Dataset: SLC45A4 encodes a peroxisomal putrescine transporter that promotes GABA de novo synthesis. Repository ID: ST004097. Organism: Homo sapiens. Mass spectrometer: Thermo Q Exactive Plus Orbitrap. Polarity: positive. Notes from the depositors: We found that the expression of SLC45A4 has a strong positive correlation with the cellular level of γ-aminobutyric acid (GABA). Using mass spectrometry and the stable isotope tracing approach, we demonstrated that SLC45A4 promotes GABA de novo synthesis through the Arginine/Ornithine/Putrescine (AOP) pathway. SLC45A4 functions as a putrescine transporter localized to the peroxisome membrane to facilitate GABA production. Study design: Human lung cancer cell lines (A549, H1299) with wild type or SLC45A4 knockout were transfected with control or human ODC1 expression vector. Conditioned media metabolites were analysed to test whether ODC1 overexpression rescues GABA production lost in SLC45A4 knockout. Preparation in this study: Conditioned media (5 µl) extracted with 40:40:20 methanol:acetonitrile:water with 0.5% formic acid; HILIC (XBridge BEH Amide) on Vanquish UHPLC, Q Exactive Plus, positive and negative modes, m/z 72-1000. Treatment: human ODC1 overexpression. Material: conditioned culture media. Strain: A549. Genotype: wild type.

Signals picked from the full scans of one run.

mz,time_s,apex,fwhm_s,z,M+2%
222.071,373,1.7e5,9,-,-
469.448,373,1.0e5,2,-,-
206.027,373,1.0e5,2,-,-
674.944,373,1.9e5,3,-,-
564.909,373,1.9e5,9,-,-
614.465,373,1.9e5,4,-,-
574.910,373,1.7e5,8,-,-
599.993,373,1.6e5,8,-,-
522.951,373,1.2e5,4,-,-
74.867,373,1.1e5,4,-,-
166.017,373,9.4e4,6,-,-
313.235,373,9.4e4,10,-,-
789.948,373,2.1e5,7,-,-
569.969,373,1.8e5,8,-,-
438.916,373,1.7e5,6,-,-
386.077,373,1.4e5,3,-,-
179.064,373,1.1e5,2,-,-
742.966,373,1.0e5,3,-,-
727.437,374,1.8e5,2,-,-
739.906,374,1.6e5,6,-,-
225.205,374,1.4e5,9,-,-
212.004,374,9.1e4,3,-,-
215.986,374,2.1e5,20,-,-
510.937,374,2.0e5,6,-,-
686.924,374,2.0e5,4,-,-
727.929,374,1.7e5,2,-,-
233.099,374,1.6e5,11,-,-
208.044,374,1.5e5,6,-,-
498.972,374,1.4e5,3,-,-
487.189,374,1.1e5,2,-,-
570.958,374,1.0e5,3,-,-
614.955,374,9.8e4,5,-,-
602.948,374,1.8e5,12,-,-
321.950,374,1.6e5,9,-,-
168.147,374,1.4e5,7,-,-
493.013,374,1.3e5,5,-,-
266.892,374,1.1e5,6,-,-
582.273,374,1.0e5,5,-,-
106.046,374,8.7e4,9,-,-
728.914,375,2.1e5,11,-,-
705.956,375,1.9e5,9,-,-
646.912,375,1.9e5,9,-,-
105.999,375,1.3e5,4,-,-
350.796,375,1.1e5,4,-,-
262.134,375,1.1e5,8,-,-
287.146,375,1.1e5,9,-,-
745.645,375,8.1e4,3,-,-
739.420,375,7.9e4,2,-,-
289.126,375,1.9e5,16,-,-
331.209,375,1.2e5,11,-,-
273.095,375,1.0e5,6,-,-
393.209,375,1.8e5,14,-,-
104.107,375,1.5e5,36,-,-
162.076,375,1.1e5,2,-,-
237.967,375,1.1e5,16,-,-
277.089,375,1.9e5,3,-,-
438.942,375,1.6e5,10,-,-
155.056,375,9.8e4,4,-,-
403.953,375,8.6e4,4,-,-
492.908,376,1.8e5,4,-,-
156.042,376,1.6e5,5,-,-
708.912,376,1.3e5,6,-,-
84.064,376,1.2e5,5,-,-
259.115,376,1.1e5,10,-,-
526.964,376,1.1e5,3,-,-
532.952,376,8.6e4,5,-,-
229.962,376,8.0e4,19,-,-
566.888,376,7.9e4,4,-,-
200.237,376,6.5e4,50,-,-
130.958,376,2.0e5,16,-,-
269.135,376,1.9e5,2,-,-
626.909,376,1.7e5,6,-,-
482.906,376,1.6e5,6,-,-
172.058,376,1.3e5,11,-,-
628.887,376,1.3e5,8,-,-
389.230,376,9.2e4,8,-,-
648.891,376,9.2e4,6,-,-
872.916,376,8.5e4,3,-,-
263.985,376,7.3e4,10,-,-
205.069,376,6.8e4,2,-,-
385.210,376,1.1e5,6,-,-
337.967,376,9.1e4,8,-,-
730.894,376,8.9e4,3,-,-
792.892,376,8.4e4,2,-,-
522.924,377,1.9e5,8,-,-
189.073,377,1.8e5,6,-,-
544.906,377,1.4e5,7,-,-
399.178,377,1.1e5,2,-,-
333.955,377,8.1e4,3,-,-
176.054,377,2.0e5,4,-,-
400.903,377,1.9e5,8,-,-
147.998,377,1.4e5,18,-,-
197.090,377,8.5e4,7,-,-
177.038,377,8.3e4,7,-,-
231.120,377,7.2e4,5,-,-
212.004,377,6.0e4,2,-,-
252.953,377,5.3e4,3,-,-
177.134,377,1.8e5,4,-,-
302.974,377,1.4e5,11,-,-
218.108,378,2.0e5,22,-,-
